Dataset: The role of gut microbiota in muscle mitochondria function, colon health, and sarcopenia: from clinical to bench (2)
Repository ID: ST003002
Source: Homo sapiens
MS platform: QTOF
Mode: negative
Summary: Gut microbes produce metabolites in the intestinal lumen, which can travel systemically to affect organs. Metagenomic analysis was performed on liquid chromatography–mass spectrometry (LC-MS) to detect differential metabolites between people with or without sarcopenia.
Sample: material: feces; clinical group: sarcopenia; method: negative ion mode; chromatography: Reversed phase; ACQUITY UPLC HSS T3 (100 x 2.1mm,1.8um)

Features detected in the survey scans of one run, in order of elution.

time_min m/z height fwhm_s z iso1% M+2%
2.60 232.975 4.0e2 16 - - -
2.62 301.165 1.1e3 3 - - -
2.62 323.077 1.0e3 3 - - -
2.62 91.040 8.0e2 3 - - -
2.62 243.171 4.4e2 2 - - -
2.62 364.160 4.0e2 2 - - -
2.62 311.076 3.4e2 3 - - -
2.63 229.071 7.5e2 3 - - -
2.63 59.015 4.6e2 18 - - -
2.63 97.960 2.9e2 4 - - -
2.64 170.082 7.9e2 4 - - -
2.64 187.861 6.7e2 44 - - -
2.64 295.082 5.2e2 4 - - -
2.64 279.088 3.2e2 2 - - -
2.64 214.880 2.5e2 5 - - -
2.65 207.088 1.3e3 3 - - -
2.65 192.065 4.4e2 2 - - -
2.65 223.842 3.9e2 12 - - -
2.65 289.039 8.5e2 4 - - -
2.65 201.834 4.2e2 22 - - -
2.65 239.056 3.7e2 5 - - -
2.65 177.845 3.2e2 8 - - -
2.65 363.942 2.7e2 3 - - -
2.68 238.072 7.6e2 3 - - -
2.68 435.128 3.7e2 4 - - -
2.68 227.103 3.2e2 2 - - -
2.69 494.114 4.1e2 5 - - -
2.69 167.071 3.7e2 2 - - -
2.70 367.097 4.0e2 3 - - -
2.70 398.192 3.9e2 3 - - -
2.70 491.138 3.1e2 5 - - -
2.70 169.077 1.2e3 5 - - -
2.70 239.103 1.0e3 4 - - -
2.70 259.072 7.8e2 5 - - -
2.70 353.088 3.8e2 6 - - -
2.71 317.112 1.0e3 3 - - -
2.71 145.051 8.2e2 3 - - -
2.71 215.083 7.1e2 4 - - -
2.71 358.124 6.7e2 2 - - -
2.71 333.103 5.7e2 3 - - -
2.71 380.106 5.4e2 2 - - -
2.71 415.077 4.9e2 3 - - -
2.71 396.072 4.6e2 2 - - -
2.71 251.140 3.9e2 2 - - -
2.71 101.061 3.8e2 3 - - -
2.72 211.108 1.2e3 3 - - -
2.72 281.114 4.6e2 2 - - -
2.73 216.088 4.3e2 3 - - -
2.74 213.076 9.4e2 3 - - -
2.74 564.186 4.4e2 2 - - -
2.74 393.893 3.2e2 4 - - -
2.74 983.992 2.3e2 4 - - -
2.75 273.097 5.4e2 2 - - -
2.75 289.072 3.7e2 6 - - -
2.75 203.092 7.3e2 3 - - -
2.75 201.803 3.6e2 5 - - -
2.76 266.104 7.2e2 3 - - -
2.76 279.089 5.1e2 2 - - -
2.76 220.062 3.2e2 2 - - -
2.77 286.176 2.7e2 3 - - -
2.78 243.171 6.9e2 8 - - -
2.78 264.088 4.0e2 3 - - -
2.78 306.923 3.9e2 2 - - -
2.78 311.076 3.1e2 3 - - -
2.78 279.021 2.7e2 2 - - -
2.79 345.886 1.4e3 3 - - -
2.79 241.108 7.0e2 3 - - -
2.79 135.046 6.4e2 3 - - -
2.79 300.999 6.1e2 2 - - -
2.79 385.090 6.1e2 2 - - -
2.79 487.972 5.6e2 2 - - -
2.79 203.032 5.4e2 2 - - -
2.79 266.028 5.2e2 2 - - -
2.79 119.051 5.1e2 3 - - -
2.79 239.009 4.5e2 2 - - -
2.79 401.903 4.1e2 2 - - -
2.79 365.936 4.0e2 3 - - -
2.79 453.139 3.7e2 4 - - -
2.79 295.082 3.4e2 2 - - -
2.79 403.899 3.1e2 2 - - -
2.79 370.908 3.0e2 3 - - -
2.79 151.040 7.8e2 3 - - -
2.79 461.129 7.6e2 7 - - -
2.79 463.144 6.4e2 7 - - -
2.79 423.128 6.0e2 5 - - -
2.79 263.054 5.0e2 2 - - -
2.79 152.036 4.8e2 3 - - -
2.79 299.076 4.0e2 2 - - -
2.79 361.093 3.9e2 3 - - -
2.79 158.847 3.1e2 4 - - -
2.79 251.056 3.0e2 2 - - -
2.80 315.145 1.3e3 2 - - -
2.80 378.140 8.7e2 2 - - -
2.80 343.102 7.4e2 5 - - -
2.80 365.134 7.0e2 6 - - -
2.80 180.067 5.0e2 5 - - -
2.80 368.910 5.0e2 4 - - -
2.80 207.069 4.3e2 3 - - -
2.80 343.198 3.7e2 2 - - -
2.81 121.029 9.9e2 6 - - -
2.81 249.079 5.2e2 10 - - -
2.81 425.144 4.9e2 3 - - -
2.81 427.161 4.1e2 5 - - -
2.82 165.020 7.2e2 5 - - -
2.82 108.046 6.4e2 3 - - -
2.82 459.149 5.7e2 4 - - -
2.82 97.961 3.0e2 5 - - -
2.83 101.061 9.2e2 3 - - -
2.83 136.077 7.7e2 3 - - -
2.83 316.186 5.5e2 3 - - -
2.84 438.136 7.4e2 2 - - -
2.84 227.056 5.6e2 3 - - -
2.84 565.169 4.0e2 2 - - -
2.84 94.031 3.2e2 2 - - -
2.84 224.056 5.9e2 3 - - -
2.84 201.835 4.4e2 15 - - -
2.84 384.934 3.4e2 18 - - -
2.85 177.845 3.3e2 4 - - -
2.86 245.093 8.0e2 4 - - -
2.86 358.197 6.1e2 4 - - -
2.86 417.169 5.0e2 2 - - -
2.86 222.830 4.6e2 18 - - -
2.86 421.112 4.5e2 2 - - -
2.86 381.165 4.2e2 3 - - -
2.86 376.104 3.7e2 3 - - -
2.86 232.975 3.5e2 12 - - -
2.87 286.176 4.5e2 3 - - -
2.87 113.062 3.9e2 2 - - -
2.87 281.067 3.7e2 6 - - -
2.87 165.913 3.4e2 10 - - -
2.88 287.112 7.2e2 3 - - -
2.89 252.088 7.1e2 3 - - -
2.89 311.124 7.0e2 3 - - -
2.89 201.803 4.5e2 14 - - -
2.89 224.827 3.9e2 14 - - -
2.89 124.891 3.3e2 5 - - -
2.89 220.846 3.0e2 4 - - -
2.90 296.077 7.1e2 2 - - -
2.90 185.082 3.5e2 13 - - -
2.91 366.166 1.3e3 3 - - -
2.91 295.082 7.9e2 4 - - -
2.91 356.125 6.4e2 3 - - -
2.91 691.207 5.5e2 24 - - -
2.91 222.952 3.8e2 7 - - -
2.91 243.123 2.6e2 5 - - -
2.92 301.165 8.4e2 2 - - -
2.92 504.176 4.2e2 2 - - -
2.92 435.128 4.2e2 5 - - -
2.93 232.119 1.1e3 2 - - -
2.93 146.083 1.0e3 3 - - -
2.93 209.949 5.0e2 12 - - -
2.93 195.933 3.6e2 9 - - -
2.93 421.113 3.1e2 2 - - -
2.94 215.083 9.0e2 3 - - -
2.94 396.177 7.7e2 3 - - -
2.94 455.101 5.2e2 5 - - -
2.94 385.113 4.1e2 12 - - -
2.94 263.056 6.7e2 3 - - -
2.94 321.101 4.4e2 8 - - -
2.94 59.015 3.5e2 5 - - -
2.95 206.046 7.9e2 3 - - -
2.95 459.150 4.5e2 2 - - -
2.95 192.958 4.2e2 13 - - -
2.96 347.117 3.4e2 2 - - -
2.96 145.862 3.3e2 14 - - -
2.97 201.077 9.2e2 3 - - -
2.97 419.134 6.4e2 4 - - -
2.97 482.129 3.9e2 3 - - -
2.97 222.952 3.9e2 4 - - -
2.97 349.138 3.8e2 2 - - -
2.97 500.139 2.6e2 2 - - -
2.98 423.128 8.4e2 4 - - -
2.98 486.123 3.9e2 3 - - -
2.98 367.097 3.1e2 2 - - -
2.99 437.144 4.4e2 5 - - -
2.99 329.100 3.6e2 2 - - -
2.99 243.899 3.4e2 3 - - -
2.99 154.062 8.1e2 3 - - -
2.99 177.845 3.2e2 6 - - -
3.01 243.171 5.0e2 2 - - -
3.01 478.106 4.4e2 19 - - -
3.02 363.071 1.0e3 4 - - -
3.02 93.035 3.8e2 2 - - -
3.02 222.077 3.3e2 2 - - -
3.02 955.969 2.7e2 5 - - -
3.03 250.072 9.6e2 3 - - -
3.03 225.112 8.9e2 3 - - -
3.03 347.917 8.7e2 3 - - -
3.03 233.085 5.9e2 4 - - -
3.03 137.025 4.6e2 15 - - -
3.03 359.039 3.6e2 3 - - -
3.03 403.934 3.5e2 3 - - -
3.04 251.097 1.2e3 3 - - -
3.04 268.059 7.8e2 3 - - -
3.04 303.032 6.0e2 3 - - -
3.04 82.071 5.6e2 2 - - -
3.04 241.040 4.3e2 3 - - -
3.04 265.083 4.1e2 2 - - -
3.04 405.932 3.6e2 2 - - -
3.04 244.029 1.2e3 5 - - -
